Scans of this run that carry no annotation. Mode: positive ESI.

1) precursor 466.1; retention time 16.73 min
M/Z & RelativeIntensity \\
464.1 & 0.344 \\
466.1 & 1.000 \\

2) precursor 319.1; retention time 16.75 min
M/Z & RelativeIntensity \\
317.1 & 0.054 \\
319.1 & 1.000 \\

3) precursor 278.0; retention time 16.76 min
M/Z & RelativeIntensity \\
276.1 & 0.338 \\
278.0 & 1.000 \\
278.1 & 0.513 \\

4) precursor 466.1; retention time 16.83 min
M/Z & RelativeIntensity \\
464.1 & 0.204 \\
466.2 & 1.000 \\

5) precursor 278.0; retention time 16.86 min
M/Z & RelativeIntensity \\
276.1 & 0.306 \\
278.0 & 1.000 \\

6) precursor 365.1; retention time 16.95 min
M/Z & RelativeIntensity \\
360.9 & 0.132 \\
363.1 & 1.000 \\
365.2 & 0.741 \\

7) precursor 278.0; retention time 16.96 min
M/Z & RelativeIntensity \\
276.2 & 0.048 \\
278.0 & 1.000 \\

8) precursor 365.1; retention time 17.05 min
M/Z & RelativeIntensity \\
363.1 & 1.000 \\
365.2 & 0.445 \\

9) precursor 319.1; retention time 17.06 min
M/Z & RelativeIntensity \\
317.0 & 0.021 \\
319.2 & 1.000 \\

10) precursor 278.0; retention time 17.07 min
M/Z & RelativeIntensity \\
275.7 & 0.139 \\
276.2 & 0.153 \\
278.0 & 1.000 \\

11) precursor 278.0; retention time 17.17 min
M/Z & RelativeIntensity \\
275.7 & 0.134 \\
276.1 & 0.105 \\
278.0 & 1.000 \\

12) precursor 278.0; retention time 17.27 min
M/Z & RelativeIntensity \\
276.4 & 0.094 \\
278.0 & 1.000 \\

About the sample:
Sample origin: Heteropterys umbellata
MS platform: Amazon SL (Bruker Daltonics amaZon series)
Preparation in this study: Dried plant material extracted with 80% ethanol. Phenomenex C18 Luna column (250x4.6 mm, 5 um), Bruker Amazon SL ion trap, ESI positive, MRM with diclofenac internal standard.
Extract: 80% ethanol
Method: LC-MS/MS MRM positive mode, ion trap
Material: leaves
Dataset: Quantification and validation (MRM) of analysis - compounds isolated from Heteropterys umbellata (Malpighiaceae)
Accession: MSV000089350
